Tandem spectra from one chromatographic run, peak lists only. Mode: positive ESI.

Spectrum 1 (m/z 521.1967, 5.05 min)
BEGIN PEAKS
147.0216,0.13
147.1147,0.04
165.0304,0.04
210.9872,0.05
305.0244,0.05
335.1758,0.04
361.0896,0.07
361.1261,0.04
417.1592,1.00
521.2020,0.51
END PEAKS

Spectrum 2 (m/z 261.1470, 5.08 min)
BEGIN PEAKS
98.9770,1.00
99.9794,0.28
99.9897,0.10
139.9983,0.50
141.0057,0.17
141.0421,0.46
158.9896,0.43
159.0329,0.16
159.9955,0.23
160.0038,0.08
160.0357,0.37
163.1684,0.04
200.9715,0.18
201.0576,0.09
203.0820,0.19
243.1409,0.05
END PEAKS

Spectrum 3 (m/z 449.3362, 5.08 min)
BEGIN PEAKS
59.0631,0.53
350.3460,0.06
449.3385,1.00
END PEAKS

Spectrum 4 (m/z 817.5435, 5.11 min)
BEGIN PEAKS
163.1125,0.06
179.1057,0.10
219.1738,0.26
235.1658,0.02
364.1946,0.04
470.2273,0.08
526.2993,0.08
576.2640,0.04
582.3591,0.05
632.3375,0.17
688.4007,0.28
713.4882,0.03
744.4487,0.10
744.4754,0.06
744.5009,0.02
757.5286,0.05
800.4949,0.05
800.5296,0.16
817.5482,1.00
END PEAKS

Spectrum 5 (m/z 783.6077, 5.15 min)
BEGIN PEAKS
59.0629,0.12
166.0646,0.04
184.0718,0.37
185.0781,0.04
393.2926,0.07
413.2658,0.87
543.3292,0.05
624.5150,0.15
642.5111,0.14
642.5534,0.05
677.7794,0.07
698.5284,0.15
723.5043,0.10
723.5403,0.05
765.5577,1.00
766.5222,0.07
781.1129,0.04
END PEAKS

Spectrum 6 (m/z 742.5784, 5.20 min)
BEGIN PEAKS
184.0735,0.07
352.3575,0.17
383.2433,0.62
409.2602,0.34
467.3734,0.24
493.3901,1.00
583.5074,0.06
601.5117,0.49
647.4846,0.17
665.4961,0.08
707.5406,0.53
END PEAKS

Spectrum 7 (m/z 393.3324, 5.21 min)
BEGIN PEAKS
57.0722,0.04
71.0878,0.04
121.0254,0.06
149.0236,1.00
150.0262,0.95
151.0284,0.53
167.0327,0.09
168.0410,0.14
169.0363,0.11
263.1521,0.04
272.9416,0.06
280.1598,0.05
281.1653,0.13
376.2582,0.10
393.3311,0.45
END PEAKS

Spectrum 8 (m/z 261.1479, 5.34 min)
BEGIN PEAKS
54.9924,0.08
98.9754,1.00
99.9779,0.22
124.1182,0.08
140.0000,0.20
141.0042,0.09
141.0393,0.09
141.0499,0.05
158.9975,0.12
159.0329,0.14
159.9964,0.12
160.0071,0.07
160.0355,0.19
183.0440,0.05
200.0715,0.10
200.9982,0.06
201.0156,0.12
201.0639,0.16
201.0995,0.08
219.1111,0.07
220.0559,0.04
261.1488,0.11
END PEAKS

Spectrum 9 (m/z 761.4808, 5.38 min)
BEGIN PEAKS
219.1733,0.75
520.2071,0.08
575.5083,0.17
576.2623,0.05
576.5056,1.00
632.3253,0.36
632.3608,0.08
688.3938,0.33
744.4373,0.09
744.4595,0.14
END PEAKS

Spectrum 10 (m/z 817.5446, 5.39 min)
BEGIN PEAKS
217.1581,0.12
219.1738,0.57
260.1640,0.03
346.1757,0.13
564.3414,0.48
632.3318,0.17
688.3932,0.20
744.4564,0.09
782.5068,0.25
817.5374,1.00
END PEAKS

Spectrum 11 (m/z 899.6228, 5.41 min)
BEGIN PEAKS
100.1108,0.07
453.3219,0.02
457.2083,0.01
590.0580,0.01
603.3333,0.03
627.5203,0.06
812.4706,0.02
839.4505,0.03
839.4906,0.05
881.4200,0.03
882.5413,0.04
899.6248,1.00
END PEAKS

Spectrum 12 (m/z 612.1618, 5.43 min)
BEGIN PEAKS
207.0301,0.17
223.0609,0.08
223.0753,0.07
266.9968,0.11
281.0502,0.84
297.0856,0.32
299.0660,0.05
355.0712,0.75
357.0541,0.04
357.0912,0.06
371.0964,0.18
373.0783,0.07
457.0165,0.04
505.0725,0.04
595.1359,0.12
612.1650,1.00
END PEAKS

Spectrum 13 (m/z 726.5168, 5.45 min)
BEGIN PEAKS
59.0634,0.01
74.0980,0.02
119.0899,0.01
146.9794,0.03
184.0682,0.06
361.1879,0.02
379.2446,0.03
427.2617,0.03
495.3962,0.03
521.4646,0.02
537.4753,0.05
543.4267,0.02
543.4410,0.06
543.4676,0.03
551.3576,0.03
585.4820,0.15
653.4374,0.02
667.4055,0.03
667.4252,0.11
691.3445,0.01
709.5845,0.01
726.5095,1.00
END PEAKS

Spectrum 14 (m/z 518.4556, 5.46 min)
BEGIN PEAKS
88.1141,0.30
324.2312,0.02
431.3335,0.02
431.3523,0.13
431.3815,0.04
518.4572,1.00
END PEAKS

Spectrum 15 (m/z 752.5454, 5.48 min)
BEGIN PEAKS
146.9812,0.10
547.4678,0.19
569.4524,0.77
693.4439,1.00
END PEAKS

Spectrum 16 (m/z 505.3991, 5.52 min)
BEGIN PEAKS
59.0670,1.00
319.1893,0.12
470.3730,0.14
470.3874,0.36
488.3716,0.15
END PEAKS

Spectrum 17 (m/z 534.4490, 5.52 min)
BEGIN PEAKS
88.1142,1.00
143.1170,0.10
144.1226,0.04
185.1541,0.11
439.1299,0.12
534.4487,0.97
END PEAKS

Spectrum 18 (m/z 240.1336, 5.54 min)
BEGIN PEAKS
84.0849,0.08
85.0402,0.35
127.0877,0.84
149.0219,0.10
157.9764,0.04
198.0849,0.11
198.1014,0.13
240.1330,1.00
END PEAKS

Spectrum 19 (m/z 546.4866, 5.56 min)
BEGIN PEAKS
83.0907,0.08
100.1129,0.88
546.4787,1.00
END PEAKS

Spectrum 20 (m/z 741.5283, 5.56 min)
BEGIN PEAKS
146.9816,0.04
184.0729,0.14
569.4662,0.08
600.4995,0.12
693.4429,0.14
706.5215,0.09
723.5020,0.04
723.5293,0.07
730.5089,0.05
730.5367,0.74
741.5392,1.00
END PEAKS

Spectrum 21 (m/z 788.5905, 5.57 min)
BEGIN PEAKS
184.0717,0.10
601.5266,0.04
602.5100,0.06
603.5242,0.23
730.5332,1.00
788.6002,0.16
END PEAKS

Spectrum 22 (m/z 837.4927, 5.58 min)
BEGIN PEAKS
569.4584,0.06
651.5298,0.07
652.5393,1.00
652.5881,0.04
693.4450,0.12
752.5155,0.95
END PEAKS

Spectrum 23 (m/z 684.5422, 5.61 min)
BEGIN PEAKS
155.1057,0.02
383.2402,0.35
495.4016,0.43
684.5368,1.00
END PEAKS

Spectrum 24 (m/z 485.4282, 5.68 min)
BEGIN PEAKS
59.0630,0.51
101.0573,0.03
444.3024,0.07
468.3230,0.07
468.3666,0.17
485.4294,1.00
END PEAKS

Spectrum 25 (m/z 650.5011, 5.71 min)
BEGIN PEAKS
213.1644,0.04
231.1709,0.04
249.1851,0.08
277.1761,0.07
351.2137,0.95
509.4559,0.11
521.1924,0.05
563.4446,0.05
633.4671,1.00
633.5215,0.15
650.4924,0.87
END PEAKS

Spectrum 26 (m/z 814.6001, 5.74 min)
BEGIN PEAKS
184.0728,0.12
756.5508,1.00
814.5947,0.38
END PEAKS

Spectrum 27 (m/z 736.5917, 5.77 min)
BEGIN PEAKS
184.0740,0.02
199.1687,0.01
227.2006,0.13
255.2332,0.11
283.2611,0.03
387.3016,0.01
551.5056,0.05
595.4694,0.02
734.2479,0.01
736.5898,1.00
END PEAKS

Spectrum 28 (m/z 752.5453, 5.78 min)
BEGIN PEAKS
100.1120,0.01
146.9846,0.02
184.0733,0.06
186.0780,0.01
542.4816,0.03
542.5002,0.02
543.4889,0.04
569.4524,0.04
595.4729,0.03
596.4720,0.04
666.4778,0.05
666.5040,0.01
667.4764,0.04
693.4412,0.02
693.4547,0.02
719.4605,0.02
719.4830,0.01
720.4529,0.02
723.5384,0.02
725.5588,0.23
726.5586,0.23
752.5426,1.00
END PEAKS

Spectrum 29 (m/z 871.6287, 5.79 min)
BEGIN PEAKS
88.0773,0.09
88.1070,0.07
88.1138,0.34
104.1025,0.07
184.0753,0.10
666.4698,0.18
725.5566,0.70
744.5121,0.13
756.5762,0.32
778.5280,0.26
779.5267,0.07
784.5716,1.00
811.4512,0.20
811.4814,0.27
811.5296,0.34
841.4986,0.14
END PEAKS

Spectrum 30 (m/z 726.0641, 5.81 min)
BEGIN PEAKS
542.4894,0.46
543.4948,0.49
666.4778,0.55
667.4839,1.00
END PEAKS

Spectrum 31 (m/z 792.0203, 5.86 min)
BEGIN PEAKS
184.0719,0.63
186.0822,0.08
339.2922,0.22
502.3164,0.32
521.3386,0.37
622.4956,0.10
650.5162,0.05
674.1678,0.11
719.4462,0.16
732.4480,0.05
745.4834,0.50
778.5458,1.00
779.5173,0.47
779.5560,0.23
779.5784,0.17
782.5598,0.84
782.5837,0.35
783.5439,0.06
783.5735,0.38
783.5968,0.28
784.5912,0.17
792.0244,0.10
END PEAKS

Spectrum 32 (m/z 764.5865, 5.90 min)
BEGIN PEAKS
184.0729,1.00
578.5129,0.04
579.5354,0.07
623.4889,0.06
706.5377,0.92
END PEAKS

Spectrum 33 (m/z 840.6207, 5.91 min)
BEGIN PEAKS
184.0726,0.14
782.5651,1.00
840.6098,0.30
END PEAKS

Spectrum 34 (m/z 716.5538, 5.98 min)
BEGIN PEAKS
184.0720,0.17
575.4935,0.08
601.5187,0.42
617.1837,0.05
716.5582,1.00
END PEAKS

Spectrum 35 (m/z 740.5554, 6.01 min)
BEGIN PEAKS
184.0726,0.16
599.5012,0.61
740.5469,1.00
END PEAKS

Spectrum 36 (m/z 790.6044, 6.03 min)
BEGIN PEAKS
184.0725,0.18
603.5313,0.10
604.5371,0.13
605.5397,0.73
649.5169,0.14
732.5529,1.00
END PEAKS

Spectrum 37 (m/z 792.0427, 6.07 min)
BEGIN PEAKS
184.0704,0.20
369.3590,0.05
369.3790,0.07
370.3444,0.05
370.3694,0.05
603.5318,1.00
605.5307,0.08
609.4850,0.09
645.4760,0.05
650.5343,0.11
651.5266,0.10
733.4687,0.24
733.5184,0.06
734.5853,0.05
754.5250,0.12
755.5266,0.15
764.5352,0.06
775.5388,0.09
775.5700,0.06
792.0336,0.16
END PEAKS

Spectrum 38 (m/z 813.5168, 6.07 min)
BEGIN PEAKS
341.3049,0.09
627.5311,0.91
628.5334,1.00
754.4854,0.07
796.5464,0.15
END PEAKS

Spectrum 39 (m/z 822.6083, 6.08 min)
BEGIN PEAKS
184.0713,0.17
629.5386,0.05
740.5759,0.05
764.5533,1.00
787.6057,0.05
805.6180,0.05
END PEAKS

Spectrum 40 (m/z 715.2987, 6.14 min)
BEGIN PEAKS
184.0871,0.08
573.4664,0.09
574.4893,1.00
574.5162,0.25
600.4963,0.53
END PEAKS

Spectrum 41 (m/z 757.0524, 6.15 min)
BEGIN PEAKS
86.0993,0.01
184.0743,0.07
184.0899,0.01
346.0173,0.01
458.2281,0.01
469.8045,0.02
478.3323,0.08
502.3258,0.06
502.3578,0.01
516.5138,0.02
517.3024,0.01
575.4844,0.02
575.5110,0.01
575.5488,0.02
599.3864,0.01
628.9194,0.02
666.4519,0.01
696.4470,0.02
696.4726,0.02
697.4493,0.01
727.5057,0.04
757.0484,1.00
END PEAKS

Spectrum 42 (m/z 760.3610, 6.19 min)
BEGIN PEAKS
124.9997,0.06
184.0731,1.00
185.0758,0.52
186.0774,0.26
758.1478,0.12
END PEAKS

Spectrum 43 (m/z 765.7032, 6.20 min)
BEGIN PEAKS
579.5340,0.10
580.5373,1.00
623.5031,0.05
624.5070,0.82
END PEAKS

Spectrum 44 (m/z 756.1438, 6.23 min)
BEGIN PEAKS
184.0729,1.00
625.4135,0.05
END PEAKS

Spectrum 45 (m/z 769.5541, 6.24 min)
BEGIN PEAKS
184.0732,0.26
502.3284,0.04
597.4843,0.12
721.4755,0.17
758.5681,1.00
759.5709,0.16
END PEAKS

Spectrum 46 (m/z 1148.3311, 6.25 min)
BEGIN PEAKS
184.0735,0.06
597.4757,0.04
721.4699,0.07
758.5704,0.81
759.5641,0.09
780.5496,1.00
781.5496,0.15
1148.3341,0.48
END PEAKS

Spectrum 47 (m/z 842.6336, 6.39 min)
BEGIN PEAKS
184.0739,0.11
657.5728,0.21
784.5852,1.00
END PEAKS

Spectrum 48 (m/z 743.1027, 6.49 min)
BEGIN PEAKS
125.0000,0.06
184.0731,1.00
185.0758,0.19
502.3280,0.05
602.5212,0.12
741.2018,0.06
END PEAKS

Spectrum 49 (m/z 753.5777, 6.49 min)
BEGIN PEAKS
184.0731,0.13
570.5227,0.13
580.5369,0.03
694.5107,0.23
705.4804,0.18
742.5719,0.58
743.5731,0.11
753.5817,1.00
END PEAKS

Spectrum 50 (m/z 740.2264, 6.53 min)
BEGIN PEAKS
184.0733,0.64
599.4833,0.38
599.5096,1.00
625.5364,0.08
END PEAKS

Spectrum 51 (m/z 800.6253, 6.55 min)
BEGIN PEAKS
184.0731,0.13
742.5718,1.00
800.6205,0.25
END PEAKS

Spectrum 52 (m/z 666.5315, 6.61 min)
BEGIN PEAKS
291.1903,0.07
351.2997,0.06
365.2324,0.94
551.5031,0.11
649.4977,1.00
END PEAKS

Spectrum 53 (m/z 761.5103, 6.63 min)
BEGIN PEAKS
124.9999,0.06
184.0730,1.00
185.0756,0.36
759.1540,0.12
END PEAKS

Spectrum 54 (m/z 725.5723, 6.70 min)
BEGIN PEAKS
203.1784,0.05
266.2825,0.05
267.2871,0.04
361.2728,0.80
362.2762,1.00
364.2601,0.61
365.2634,0.50
484.2793,0.06
485.2852,0.10
583.5046,0.04
584.5095,0.57
707.5192,0.09
END PEAKS

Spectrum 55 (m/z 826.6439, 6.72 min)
BEGIN PEAKS
184.0731,0.10
768.5856,1.00
826.6371,0.25
END PEAKS

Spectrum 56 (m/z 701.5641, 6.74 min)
BEGIN PEAKS
337.2729,0.87
338.2765,1.00
364.2598,0.47
365.2637,0.45
460.2782,0.05
461.2854,0.06
560.5104,0.45
683.5182,0.07
END PEAKS

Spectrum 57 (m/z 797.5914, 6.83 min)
BEGIN PEAKS
184.0730,0.25
625.5119,0.08
656.5571,0.04
749.4990,0.10
786.5948,1.00
787.6135,0.12
END PEAKS

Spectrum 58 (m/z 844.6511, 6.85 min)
BEGIN PEAKS
184.0724,0.12
786.5971,1.00
844.6436,0.24
END PEAKS

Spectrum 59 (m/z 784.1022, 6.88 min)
BEGIN PEAKS
184.0729,1.00
185.0757,0.16
337.2718,0.06
383.2443,0.06
439.3461,0.13
725.4738,0.06
726.5415,0.20
784.0980,0.05
END PEAKS

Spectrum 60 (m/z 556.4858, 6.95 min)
BEGIN PEAKS
257.2154,0.06
283.2278,0.24
285.2412,0.19
311.2596,0.18
313.2735,0.26
339.2968,0.12
371.2314,0.05
521.4556,1.00
539.4723,0.09
556.4902,0.34
END PEAKS

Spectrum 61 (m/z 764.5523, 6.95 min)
BEGIN PEAKS
340.2886,0.01
361.2721,0.04
378.2800,0.12
387.2898,0.25
404.2892,0.04
452.3170,0.01
510.2797,0.01
579.5298,0.15
623.5363,0.09
764.5522,1.00
END PEAKS

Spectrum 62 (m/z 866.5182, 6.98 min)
BEGIN PEAKS
343.1939,0.05
763.4592,0.32
806.4935,1.00
866.5212,0.10
END PEAKS

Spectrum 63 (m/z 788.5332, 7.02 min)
BEGIN PEAKS
184.0728,0.29
185.0752,0.08
186.0793,0.02
385.2694,0.01
443.2562,0.02
603.5342,0.21
647.5279,0.02
729.4794,0.02
745.5051,0.04
767.5539,0.02
784.5853,0.02
788.5237,1.00
END PEAKS

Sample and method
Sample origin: Homo sapiens
Material: plasma
Project: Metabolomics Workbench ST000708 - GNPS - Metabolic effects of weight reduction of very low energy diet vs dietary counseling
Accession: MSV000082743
